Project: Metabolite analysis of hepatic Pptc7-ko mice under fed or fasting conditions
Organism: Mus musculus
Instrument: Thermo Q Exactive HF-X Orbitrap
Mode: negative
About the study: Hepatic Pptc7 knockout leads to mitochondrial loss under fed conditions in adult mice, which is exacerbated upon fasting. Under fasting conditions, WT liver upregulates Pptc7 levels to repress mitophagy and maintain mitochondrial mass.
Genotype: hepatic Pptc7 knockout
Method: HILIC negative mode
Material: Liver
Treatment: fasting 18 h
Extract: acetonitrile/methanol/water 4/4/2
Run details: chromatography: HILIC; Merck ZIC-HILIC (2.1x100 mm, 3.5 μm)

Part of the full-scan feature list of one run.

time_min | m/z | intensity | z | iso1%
1.86 | 503.2653 | 2.2e6 | - | -
1.86 | 479.2649 | 9.8e5 | - | -
1.86 | 554.3155 | 5.6e5 | - | -
1.87 | 100.0029 | 5.8e5 | - | -
1.91 | 455.2649 | 4.6e6 | 1 | 27
1.91 | 457.2808 | 4.5e6 | 1 | 25
1.91 | 517.2839 | 1.8e6 | 1 | 21
1.91 | 429.2491 | 1.4e6 | - | -
1.91 | 453.2492 | 8.9e5 | 1 | 25
1.92 | 596.2879 | 2.9e6 | 1 | 28
1.92 | 431.2648 | 1.6e6 | 1 | 24
1.92 | 477.2491 | 7.9e5 | - | -
1.92 | 143.0704 | 7.3e5 | - | -
1.92 | 282.2071 | 5.8e5 | - | -
1.92 | 209.0449 | 5.6e5 | - | -
1.93 | 145.0497 | 7.0e5 | - | -
1.94 | 165.0548 | 8.4e5 | - | -
1.94 | 113.0234 | 5.6e5 | - | -
1.95 | 351.2178 | 3.7e6 | 1 | 21
1.95 | 159.1017 | 2.2e6 | 1 | 9
1.95 | 91.0291 | 8.7e5 | - | -
1.96 | 124.0063 | 2.1e6 | - | -
1.97 | 180.0328 | 3.8e6 | 1 | 8
1.98 | 151.0603 | 2.2e6 | - | -
1.98 | 129.0183 | 2.2e6 | - | -
1.98 | 513.5276 | 1.1e6 | 1 | 31
1.98 | 154.8756 | 6.0e5 | - | -
1.99 | 515.0307 | 9.9e5 | 1 | 32
2.01 | 84.9501 | 2.8e6 | - | -
2.01 | 208.0644 | 7.9e5 | - | -
2.01 | 167.0817 | 7.8e5 | - | -
2.02 | 129.0547 | 2.2e6 | - | -
2.02 | 137.9856 | 1.8e6 | - | -
2.02 | 385.2232 | 5.3e5 | - | -
2.03 | 91.0291 | 9.2e5 | - | -
2.03 | 80.9157 | 5.7e5 | - | -
2.04 | 155.0452 | 8.2e5 | - | -
2.05 | 197.0422 | 2.1e6 | - | -
2.05 | 254.1759 | 1.4e6 | - | -
2.05 | 858.5221 | 5.4e5 | - | -
2.06 | 345.1703 | 8.5e5 | - | -
2.06 | 555.2720 | 5.5e5 | - | -
2.07 | 190.0537 | 6.1e5 | - | -
2.08 | 445.1898 | 5.5e5 | - | -
2.08 | 171.1019 | 6.6e5 | - | -
2.09 | 349.2017 | 3.2e6 | 1 | 26
2.09 | 129.0547 | 3.2e6 | 1 | 8
2.09 | 117.1357 | 1.1e6 | - | -
2.09 | 507.2726 | 7.2e5 | - | -
2.09 | 155.1244 | 5.4e5 | - | -
2.11 | 516.2874 | 3.9e6 | - | -
2.11 | 600.3239 | 9.4e5 | - | -
2.12 | 291.0207 | 1.3e6 | - | -
2.12 | 407.2801 | 1.2e6 | - | -
2.12 | 857.5182 | 9.6e5 | - | -
2.12 | 883.5342 | 6.1e5 | - | -
2.13 | 256.1915 | 2.2e6 | 1 | 17
2.13 | 384.1523 | 2.0e6 | 1 | 20
2.13 | 530.2790 | 1.2e6 | - | -
2.13 | 199.0581 | 1.1e6 | - | -
2.13 | 202.0326 | 8.9e5 | - | -
2.14 | 131.0339 | 2.2e6 | - | -
2.14 | 116.9722 | 1.2e6 | - | -
2.14 | 117.0775 | 5.3e5 | - | -
2.16 | 405.2644 | 1.1e6 | - | -
2.16 | 213.0430 | 1.0e6 | - | -
2.16 | 71.0491 | 8.7e5 | - | -
2.17 | 377.1569 | 5.5e5 | - | -
2.18 | 94.9796 | 4.0e6 | - | -
2.18 | 128.0165 | 2.3e6 | - | -
2.18 | 226.1444 | 1.6e6 | - | -
2.18 | 157.0861 | 8.9e5 | - | -
2.18 | 149.0268 | 7.2e5 | - | -
2.18 | 117.9276 | 1.9e6 | - | -
2.18 | 134.8936 | 8.4e5 | - | -
2.20 | 228.1601 | 2.2e6 | - | -
2.20 | 170.0814 | 1.3e6 | - | -
2.20 | 362.2053 | 1.1e6 | - | -
2.20 | 363.2179 | 9.4e5 | - | -
2.20 | 281.0889 | 8.7e5 | - | -
2.20 | 571.2888 | 7.3e5 | - | -
2.21 | 114.9330 | 8.4e5 | - | -
2.21 | 528.2635 | 8.1e5 | 1 | 41
2.22 | 242.1394 | 1.1e6 | - | -
2.22 | 130.9562 | 7.4e5 | - | -
2.23 | 84.9501 | 3.3e6 | - | -
2.23 | 176.0379 | 7.7e5 | - | -
2.23 | 257.1755 | 7.3e5 | - | -
2.23 | 365.2330 | 6.6e5 | - | -
2.24 | 361.2018 | 4.6e6 | - | -
2.24 | 206.0817 | 2.2e6 | 1 | 10
2.24 | 275.9302 | 1.5e6 | - | -
2.24 | 470.8277 | 1.0e6 | 1 | 32
2.24 | 452.8169 | 1.0e6 | 1 | 30
2.24 | 214.1080 | 8.8e5 | - | -
2.24 | 463.9998 | 8.6e5 | - | -
2.24 | 85.0284 | 8.3e5 | - | -
2.24 | 541.9780 | 7.5e5 | - | -
2.24 | 171.1383 | 7.5e5 | - | -
2.24 | 295.8873 | 7.3e5 | - | -
